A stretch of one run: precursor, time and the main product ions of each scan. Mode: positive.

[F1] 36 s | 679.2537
MZ           Intensity
-------------------------
365.1351     100
337.1037     49
366.1378     32
338.1065     8

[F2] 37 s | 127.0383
MZ           Intensity
-------------------------
127.0380     100
84.9615      28
121.8556     5
81.0309      5
111.0382     4

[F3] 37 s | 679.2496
MZ           Intensity
-------------------------
365.1350     100
337.1028     48
366.1404     34
338.1053     13
366.0901     4

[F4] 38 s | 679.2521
MZ           Intensity
-------------------------
365.1352     100
337.1068     57
366.1389     35
338.1075     10
364.6692     4

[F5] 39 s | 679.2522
MZ           Intensity
-------------------------
365.1358     100
337.1035     54
366.1385     25
338.1051     12

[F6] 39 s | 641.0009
MZ           Intensity
-------------------------
641.0057     100
337.1036     89
451.3288     83
332.1123     74
329.0702     72
170.9388     68
246.9921     68
125.1394     66
541.2950     57
511.0104     53

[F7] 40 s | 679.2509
MZ           Intensity
-------------------------
365.1357     100
337.1053     51
366.1369     22
338.1091     11
367.1375     6
337.0542     4

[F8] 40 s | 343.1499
MZ           Intensity
-------------------------
163.0751     100
105.0340     17
164.0783     13

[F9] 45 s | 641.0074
MZ           Intensity
-------------------------
641.0010     100
149.0631     98
365.0840     66
639.1171     56
602.0270     55
281.1547     53
429.0089     53
243.0510     50
583.0176     50
543.1882     47

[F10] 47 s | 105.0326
MZ           Intensity
-------------------------
105.0341     100
95.0461      41
79.0590      11

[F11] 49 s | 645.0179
MZ           Intensity
-------------------------
645.0099     100
149.0621     99
337.1021     90
641.4997     56
414.0084     49
315.1151     42
356.8933     38
642.0106     37
504.1519     36
378.0018     35

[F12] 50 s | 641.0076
MZ           Intensity
-------------------------
337.1075     100
230.9985     74
278.0585     70
521.0204     70
387.4506     67
262.0403     63
404.0640     63
423.1662     59
437.0177     59
551.0170     57

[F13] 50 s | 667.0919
MZ           Intensity
-------------------------
622.0319     100
623.0306     23
621.9820     13
477.9906     11
185.9485     8
640.9991     7
373.9706     7
331.9684     6
351.1308     6
475.9861     5

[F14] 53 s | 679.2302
MZ           Intensity
-------------------------
365.1348     100
337.1036     46
366.1398     22
338.1053     7

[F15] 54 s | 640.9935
MZ           Intensity
-------------------------
602.0195     100
337.1078     33
350.9913     27
391.9542     27
372.9547     26
277.8295     24
457.5255     23
637.9711     23
389.0877     22
543.1215     22

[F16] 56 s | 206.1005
MZ           Intensity
-------------------------
188.0703     100
146.0601     31
105.0335     13
144.0822     6
195.0483     6
189.0752     5
118.0650     4

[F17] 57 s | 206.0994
MZ           Intensity
-------------------------
188.0702     100
146.0594     38
189.0735     18
105.0330     15
144.0792     11
118.0655     10
159.0891     9
195.0463     8
170.0580     6
143.0716     5

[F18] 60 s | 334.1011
MZ           Intensity
-------------------------
149.0586     100
150.0624     14

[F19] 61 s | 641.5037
MZ           Intensity
-------------------------
602.0285     100
149.0553     57
287.9624     54
286.0189     50
247.9017     46
265.9245     43
270.0232     42
337.1200     42
388.0029     41
501.5605     39

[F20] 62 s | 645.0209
MZ           Intensity
-------------------------
149.0612     100
337.1070     66
645.0135     41
314.9960     29
315.1176     21
316.1238     21
282.0771     20
206.9567     19
583.5535     18
170.9806     17

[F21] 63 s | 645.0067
MZ           Intensity
-------------------------
149.0581     100
315.1208     66
337.1034     63
150.0605     51
267.0791     51
282.0100     44
641.5031     37
602.0199     36
359.8936     32
319.9922     30

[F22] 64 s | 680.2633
MZ           Intensity
-------------------------
365.1347     100
337.1029     41
366.1402     10
338.1050     6

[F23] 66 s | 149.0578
MZ           Intensity
-------------------------
149.0593     100
105.0341     25
106.0363     2
122.0193     1
123.0231     1
74.9742      1

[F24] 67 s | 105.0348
MZ           Intensity
-------------------------
105.0339     100
77.0372      15
95.0488      8

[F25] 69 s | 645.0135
MZ           Intensity
-------------------------
149.0598     100
645.0129     75
315.1220     29
337.0562     24
641.5009     24
498.9626     21
337.1025     20
397.9977     20
405.1277     20
163.0752     18

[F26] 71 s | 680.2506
MZ           Intensity
-------------------------
365.1369     100
337.1038     84
366.1392     30
338.1086     13
367.1395     10
365.0647     4

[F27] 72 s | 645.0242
MZ           Intensity
-------------------------
149.0580     100
443.3018     41
334.0923     40
622.0176     40
642.0013     39
335.9261     29
643.0538     27
303.0580     26
315.1206     26
332.0530     26

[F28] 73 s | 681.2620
MZ           Intensity
-------------------------
365.1353     100
337.1023     58
366.1359     18
338.1077     14

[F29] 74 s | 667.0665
MZ           Intensity
-------------------------
622.0303     100
623.0319     17
337.1043     12
540.0046     11
558.0182     8
243.9389     5
477.9993     4
496.8674     4
622.4465     4
477.4238     4

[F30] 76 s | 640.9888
MZ           Intensity
-------------------------
640.9910     100
602.0164     89
334.0991     46
265.9371     40
305.8960     35
374.8728     34
384.0427     34
389.0772     33
246.0707     32
314.8241     32

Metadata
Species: Homo sapiens
MS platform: impact
Study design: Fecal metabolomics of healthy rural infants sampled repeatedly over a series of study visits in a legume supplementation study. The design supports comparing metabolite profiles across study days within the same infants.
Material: feces
Method: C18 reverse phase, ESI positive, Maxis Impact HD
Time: day 24
Extract: ethanol-water (9:1)
Clinical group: healthy
Data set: Malawi Legume Study
Tags: Stool, metabolomics
